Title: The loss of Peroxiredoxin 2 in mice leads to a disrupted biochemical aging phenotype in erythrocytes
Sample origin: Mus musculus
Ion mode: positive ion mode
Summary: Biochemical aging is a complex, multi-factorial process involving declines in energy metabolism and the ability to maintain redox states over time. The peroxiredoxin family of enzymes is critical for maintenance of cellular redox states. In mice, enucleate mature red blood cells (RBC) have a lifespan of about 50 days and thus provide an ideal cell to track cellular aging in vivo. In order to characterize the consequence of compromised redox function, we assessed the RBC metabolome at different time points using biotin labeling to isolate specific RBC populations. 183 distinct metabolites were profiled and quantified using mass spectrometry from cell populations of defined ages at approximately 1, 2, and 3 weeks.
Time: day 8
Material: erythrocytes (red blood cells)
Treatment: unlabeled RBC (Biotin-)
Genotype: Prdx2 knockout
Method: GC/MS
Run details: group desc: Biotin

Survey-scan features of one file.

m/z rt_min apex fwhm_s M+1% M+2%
268.1 15.58 9.1e4 2 - -
178.2 15.58 6.6e4 1 - -
190.4 15.59 1.1e5 4 - -
195.2 15.60 8.3e4 3 - -
325.5 15.60 6.4e4 2 - -
430.3 15.60 7.3e4 2 - -
328.1 15.60 7.0e4 1 - -
95.6 15.61 1.1e5 2 - -
145.9 15.61 7.7e4 1 - -
357.2 15.61 7.1e4 4 - -
401.1 15.61 6.8e4 4 - -
249.1 15.61 1.1e5 6 - -
266.4 15.61 9.9e4 2 - -
131.1 15.61 8.4e4 3 - -
87.0 15.62 7.2e4 2 - -
265.3 15.62 1.0e5 2 - -
250.7 15.63 6.5e4 3 - -
430.2 15.63 1.1e5 5 - -
71.9 15.64 9.1e4 2 - -
279.3 15.64 6.3e4 3 - -
280.5 15.64 1.3e5 2 - -
251.4 15.64 6.4e4 1 - -
190.4 15.65 1.1e5 3 - -
176.5 15.65 7.9e4 2 - -
145.4 15.65 7.6e4 2 - -
355.2 15.65 1.9e5 5 - -
343.4 15.65 1.0e5 2 - -
328.0 15.65 9.5e4 2 - -
329.2 15.66 6.9e4 3 - -
97.1 15.66 7.8e4 2 - -
431.0 15.67 6.3e4 2 - -
280.1 15.67 1.6e5 1 - -
96.7 15.67 1.2e5 5 - -
311.2 15.67 8.1e4 1 28 -
269.2 15.68 7.0e4 3 - -
475.1 15.68 6.9e4 1 - -
429.1 15.68 2.3e5 5 - -
324.0 15.68 7.2e4 1 - -
339.2 15.68 9.1e4 1 - -
205.7 15.69 1.6e5 3 - -
163.0 15.69 8.4e4 3 - -
266.2 15.69 8.2e4 3 - -
71.2 15.69 7.5e4 4 - -
219.1 15.69 7.2e4 4 - -
284.2 15.69 6.5e4 2 - -
81.0 15.69 6.4e4 3 - -
268.4 15.69 6.4e4 2 - -
325.4 15.70 8.7e4 1 - -
279.3 15.70 7.6e4 3 - -
197.1 15.70 7.2e4 4 - -
134.0 15.70 7.0e4 4 - -
177.1 15.70 1.3e5 4 - -
119.1 15.70 1.0e5 4 - -
146.3 15.71 1.8e5 1 - -
134.9 15.71 1.0e5 3 - -
55.1 15.71 9.0e4 1 - -
132.0 15.71 6.6e4 3 - -
190.9 15.72 2.9e5 3 - -
131.1 15.72 7.5e4 3 - -
265.1 15.73 1.7e5 6 - -
279.6 15.73 6.3e4 4 - -
96.2 15.73 2.2e5 4 - -
95.3 15.73 7.1e4 2 - -
222.1 15.74 6.7e4 5 - -
221.2 15.75 2.3e5 13 - -
327.0 15.75 1.7e5 4 - -
356.1 15.75 9.5e4 2 - -
253.2 15.75 7.6e4 2 - -
116.5 15.75 7.3e4 1 - -
59.0 15.75 1.2e5 1 - -
428.6 15.76 1.0e5 1 - -
339.8 15.76 7.2e4 3 - -
149.1 15.76 9.4e4 4 - -
401.1 15.76 1.2e5 2 - -
76.7 15.78 8.4e4 1 - -
145.8 15.78 6.3e4 2 - -
283.2 15.78 3.0e5 1 - -
179.0 15.78 7.7e4 3 - -
204.2 15.78 6.6e4 6 - -
324.3 15.79 6.7e4 3 - -
279.3 15.79 6.6e4 1 - -
190.3 15.79 1.3e5 2 - -
115.1 15.79 8.0e4 3 - -
359.1 15.79 7.4e4 1 - -
97.2 15.79 6.4e4 1 - -
266.2 15.80 9.7e4 1 - -
340.3 15.80 8.8e4 3 - -
326.0 15.81 1.1e5 5 - -
268.2 15.81 1.1e5 1 - -
135.1 15.81 1.0e5 6 - -
431.1 15.81 8.0e4 2 - -
118.5 15.81 6.3e4 2 - -
356.2 15.81 1.1e5 3 - -
194.1 15.81 7.8e4 5 - -
132.5 15.82 1.5e5 3 - -
80.9 15.82 6.7e4 2 - -
429.5 15.83 1.2e5 5 - -
251.1 15.83 1.1e5 6 - -
131.1 15.83 8.6e4 2 - -
222.3 15.83 7.6e4 3 - -
75.4 15.83 6.6e4 1 - -
119.3 15.83 6.3e4 4 - -
357.2 15.83 1.0e5 2 - -
162.7 15.83 9.8e4 1 - -
205.8 15.84 2.0e5 3 - -
145.0 15.84 6.5e4 1 - -
278.2 15.84 6.6e4 2 - -
220.9 15.85 2.3e5 2 - -
252.8 15.85 6.3e4 4 - -
117.0 15.86 9.3e4 2 - -
399.0 15.86 7.8e4 1 - -
250.6 15.87 7.0e4 2 - -
67.1 15.87 9.5e4 1 - -
102.9 15.87 8.1e4 6 - -
269.1 15.87 6.5e4 2 - -
190.6 15.88 1.5e5 3 - -
128.9 15.88 1.3e5 5 - -
339.5 15.88 8.7e4 2 - -
401.2 15.88 7.8e4 6 - -
312.3 15.89 1.5e5 4 - -
280.4 15.89 1.4e5 3 - -
340.2 15.89 1.3e5 3 - -
205.9 15.89 2.8e5 2 - -
204.7 15.89 1.4e5 4 - -
146.1 15.89 8.5e4 4 - -
310.0 15.89 6.8e4 3 - -
129.1 15.90 1.0e5 3 - -
313.2 15.90 8.0e4 3 - -
193.1 15.90 2.9e5 13 15 -
55.2 15.90 7.7e4 4 - -
203.4 15.90 7.4e4 4 - -
132.7 15.91 1.9e5 2 - -
325.1 15.91 1.9e5 3 - -
59.1 15.91 9.7e4 4 - -
79.1 15.91 8.4e4 1 - -
328.8 15.92 7.4e4 2 14 -
145.1 15.92 6.6e4 3 - -
76.8 15.92 6.6e4 2 - -
399.1 15.93 6.3e4 1 - -
135.0 15.93 1.1e5 3 - -
96.9 15.93 9.4e4 4 - -
329.1 15.93 8.5e4 4 - -
163.3 15.94 7.3e4 2 - -
250.5 15.94 6.3e4 3 - -
340.3 15.94 1.5e5 3 - -
204.3 15.94 9.5e4 2 - -
57.1 15.94 7.7e4 2 - -
253.1 15.94 7.2e4 4 - -
280.0 15.95 1.0e5 10 - -
278.0 15.95 6.6e4 2 - -
66.1 15.95 6.3e4 2 - -
249.0 15.95 1.2e5 3 - -
325.3 15.95 1.0e5 2 - -
253.4 15.95 7.0e4 1 - -
415.1 15.96 9.2e4 10 - -
132.1 15.96 8.8e4 4 - -
77.1 15.96 7.2e4 5 - -
178.1 15.96 6.3e4 1 - -
96.7 15.96 8.6e4 3 - -
344.2 15.96 6.7e4 3 - -
96.0 15.96 2.6e5 14 - -
220.8 15.96 1.1e5 2 - -
115.1 15.96 8.5e4 2 - -
190.4 15.97 9.6e4 3 - -
163.0 15.97 6.8e4 9 - -
205.1 15.97 1.2e5 4 - -
251.1 15.97 1.1e5 3 - -
310.9 15.97 6.5e4 2 - -
416.2 15.98 6.6e4 2 - -
129.0 15.98 9.8e4 1 - -
328.0 15.98 8.8e4 3 - -
297.3 15.98 1.4e5 2 - -
210.0 15.98 1.2e5 1 - -
149.1 15.98 1.1e5 2 - -
95.2 15.98 8.2e4 1 - -
197.1 15.98 7.2e4 2 - -
298.3 15.98 7.0e4 1 - -
324.2 15.98 6.9e4 3 - -
265.1 15.99 1.5e5 14 - -
176.2 15.99 8.6e4 3 - -
223.3 15.99 6.4e4 2 - -
131.1 16.00 7.3e4 6 - -
204.4 16.00 1.1e5 1 - -
165.1 16.01 6.3e4 5 - -
206.2 16.01 3.0e5 7 - -
341.9 16.01 1.4e5 2 - -
105.0 16.02 6.8e4 2 - -
253.1 16.02 6.6e4 1 30 -
134.1 16.02 7.8e4 5 - -
91.2 16.02 6.4e4 2 - -
430.2 16.03 8.8e4 5 - -
72.2 16.03 1.7e5 2 - -
269.1 16.03 8.4e4 2 - -
263.9 16.03 6.4e4 2 - -
119.0 16.04 1.4e5 5 - -
340.3 16.04 1.1e5 3 - -
195.1 16.04 6.9e4 2 - -
204.4 16.04 1.4e5 2 - -
429.5 16.05 1.6e5 3 - -
148.1 16.05 1.5e5 2 - -
210.1 16.05 8.2e4 3 - -
356.1 16.06 6.6e4 1 - -
339.9 16.06 9.1e4 1 - -
210.5 16.06 7.6e4 1 - -
132.2 16.07 1.0e5 4 - -
189.5 16.07 7.0e4 3 - -
97.2 16.08 8.3e4 1 - -
95.2 16.08 6.3e4 3 - -
72.2 16.08 2.0e5 2 - -
267.1 16.09 2.4e5 13 - -
280.3 16.09 1.7e5 3 - -
95.7 16.09 1.7e5 2 - -
340.4 16.09 1.1e5 2 - -
134.0 16.10 7.6e4 2 - -
190.1 16.10 7.5e4 4 - -
326.0 16.11 1.2e5 1 - -
133.0 16.12 2.8e5 8 - -
327.3 16.12 1.6e5 2 - -
267.8 16.12 8.4e4 1 - -
71.3 16.12 8.1e4 4 - -
416.1 16.12 7.0e4 1 - -
264.9 16.12 1.2e5 3 - -
56.1 16.13 6.8e4 1 - -
146.1 16.13 9.0e4 2 - -
414.8 16.13 6.5e4 1 - -
325.0 16.14 2.2e5 9 - -
197.2 16.14 8.0e4 2 - -
117.1 16.14 8.0e4 2 - -
239.2 16.14 6.6e4 2 - -
205.7 16.15 1.6e5 2 - -
325.4 16.15 1.2e5 2 - -
69.0 16.15 6.5e4 1 - -
78.1 16.15 6.5e4 1 - -
133.5 16.15 6.5e4 1 - -
269.1 16.15 6.3e4 3 - -
130.9 16.15 6.3e4 1 - -
328.1 16.15 7.2e4 5 - -
205.4 16.16 1.8e5 2 - -
135.1 16.16 1.3e5 2 - -
431.2 16.16 6.8e4 2 - -
190.5 16.17 1.1e5 2 - -
194.9 16.17 8.6e4 2 - -
222.1 16.17 8.2e4 2 - -
194.1 16.17 8.7e4 2 - -
279.2 16.17 7.8e4 1 - -
78.1 16.17 7.1e4 5 - -
266.3 16.18 1.1e5 2 - -
354.8 16.18 9.0e4 1 - -
115.0 16.18 7.1e4 6 - -
189.7 16.18 6.5e4 1 - -
145.9 16.19 1.2e5 3 - -
279.6 16.19 6.5e4 3 - -
340.5 16.20 1.9e5 1 - -
416.1 16.20 6.6e4 4 - -
132.1 16.20 6.5e4 1 - -
145.1 16.20 8.2e4 3 - -
430.3 16.20 7.2e4 2 - -
283.2 16.20 2.5e5 6 - -
343.0 16.20 1.6e5 6 - -
268.1 16.21 7.9e4 5 - -
264.4 16.21 7.6e4 2 - -
415.1 16.21 1.4e5 1 - -
96.4 16.21 1.1e5 2 - -
326.1 16.21 1.1e5 6 - -
119.0 16.23 8.2e4 3 - -
131.1 16.23 7.5e4 2 - -
430.1 16.23 8.0e4 2 - -
343.4 16.23 6.4e4 2 - -
280.3 16.24 1.2e5 8 - -
190.1 16.24 6.9e4 3 - -
249.3 16.25 7.2e4 5 - -
117.0 16.25 7.0e4 1 - -
190.7 16.25 1.3e5 2 - -
219.2 16.25 7.6e4 2 - -
118.4 16.26 6.5e4 3 - -
343.1 16.27 1.4e5 2 39 -
119.2 16.27 9.1e4 5 - -
78.1 16.27 8.6e4 2 - -
266.2 16.27 7.2e4 2 - -
132.3 16.28 1.0e5 3 - -
210.1 16.28 8.1e4 5 - -
339.3 16.28 6.9e4 6 - -
295.1 16.28 6.7e4 1 - -
250.1 16.29 7.1e4 1 - -
279.7 16.29 7.3e4 3 - -
145.2 16.29 7.0e4 3 - -
163.0 16.30 1.3e5 1 - -
149.1 16.30 1.1e5 2 - -
103.0 16.30 6.6e4 1 - -
177.1 16.30 1.1e5 3 - -
340.2 16.30 1.0e5 4 - -
145.7 16.30 7.4e4 3 - -
328.2 16.30 6.5e4 2 - -
431.2 16.31 7.1e4 2 - -
279.3 16.31 8.2e4 2 - -
253.1 16.31 6.9e4 3 - -
205.1 16.32 1.9e5 8 - -
132.5 16.32 1.2e5 3 - -
190.1 16.32 6.9e4 2 - -
250.0 16.32 6.8e4 2 - -
269.2 16.32 6.3e4 3 - -
327.0 16.32 1.9e5 2 - -
266.0 16.32 7.4e4 1 - -
119.0 16.32 1.0e5 1 - -
134.3 16.32 6.5e4 4 - -
251.1 16.33 7.9e4 3 - -
219.2 16.33 7.5e4 2 - -
95.7 16.33 2.7e5 2 - -
204.5 16.33 9.7e4 5 - -
194.3 16.34 6.7e4 3 - -
249.1 16.34 1.2e5 1 - -
416.3 16.34 6.4e4 1 - -
430.3 16.35 9.6e4 2 - -
145.1 16.35 8.1e4 5 - -
342.8 16.36 1.1e5 1 - -
266.4 16.36 6.9e4 1 - -
356.1 16.37 1.0e5 1 - -
326.4 16.37 9.7e4 2 - -
134.0 16.37 8.0e4 2 - -
190.3 16.37 1.1e5 4 - -
401.2 16.37 8.6e4 2 - -
309.9 16.38 7.3e4 2 - -
96.8 16.38 1.1e5 2 - -
55.1 16.38 8.2e4 3 - -
203.9 16.38 7.6e4 3 - -
131.1 16.39 8.1e4 2 - -
96.0 16.39 3.0e5 13 - -
415.2 16.39 1.3e5 1 - -
309.4 16.39 9.9e4 2 - -
129.1 16.40 2.1e5 2 - -
310.4 16.40 1.6e5 1 - -
325.4 16.40 9.6e4 2 - -
253.2 16.40 9.5e4 2 - -
249.8 16.40 8.1e4 2 - -
148.1 16.40 1.6e5 5 - -
149.1 16.40 1.0e5 1 - -
118.9 16.40 1.0e5 1 - -
414.9 16.40 8.2e4 3 - -
83.3 16.40 7.4e4 1 - -
430.1 16.41 1.1e5 1 - -
268.1 16.41 7.4e4 2 - -
293.0 16.41 6.7e4 2 - -
279.1 16.41 6.5e4 6 - -
77.0 16.41 1.2e5 1 - -
115.1 16.41 8.5e4 2 - -
145.3 16.41 7.7e4 2 - -
205.4 16.42 1.7e5 1 - -
177.0 16.42 9.9e4 3 - -
416.1 16.42 6.5e4 4 - -
280.2 16.42 1.5e5 3 - -
135.1 16.42 1.4e5 3 - -
190.3 16.43 8.7e4 1 - -
163.0 16.43 7.6e4 5 - -
266.2 16.43 9.4e4 2 - -
265.1 16.44 1.7e5 9 - -
197.3 16.44 7.9e4 2 - -
204.0 16.44 7.1e4 3 - -
328.0 16.44 8.4e4 4 - -
222.4 16.44 7.8e4 1 - -
194.1 16.44 6.5e4 4 - -
415.2 16.45 1.3e5 3 - -
210.2 16.45 9.0e4 4 - -
250.7 16.45 7.8e4 1 - -
295.1 16.45 6.5e4 1 - -
339.9 16.45 1.1e5 3 - -
340.5 16.46 1.8e5 2 - -
130.7 16.46 6.4e4 2 - -
206.1 16.47 3.0e5 5 - -
283.0 16.47 1.6e5 2 - -
284.1 16.47 8.9e4 2 - -
356.4 16.47 6.8e4 1 - -
205.8 16.47 2.1e5 3 - -
399.0 16.47 8.9e4 3 34 -
269.0 16.47 7.0e4 1 - -
130.8 16.48 7.0e4 1 - -
195.1 16.48 6.8e4 4 - -
328.0 16.49 9.3e4 2 - -
402.0 16.49 7.0e4 2 - -
204.4 16.49 1.3e5 4 - -
192.7 16.49 1.0e5 3 - -
220.5 16.49 6.9e4 2 - -
97.0 16.50 1.1e5 2 - -
222.1 16.50 1.0e5 2 - -
103.1 16.50 7.9e4 1 - -
356.1 16.51 8.5e4 3 - -
203.3 16.51 7.3e4 3 - -
249.1 16.51 9.4e4 4 - -
267.2 16.52 2.1e5 10 - -
59.2 16.52 1.1e5 3 - -
279.5 16.52 8.5e4 1 - -
357.2 16.52 7.6e4 4 - -
71.9 16.52 1.2e5 1 - -
135.1 16.52 1.2e5 4 - -
132.3 16.52 9.5e4 2 - -
130.5 16.52 7.1e4 2 - -
221.2 16.52 2.4e5 10 - -
210.2 16.53 9.0e4 2 - -
72.4 16.53 2.8e5 2 - -
401.1 16.53 8.6e4 2 44 -
266.1 16.53 6.9e4 2 - -
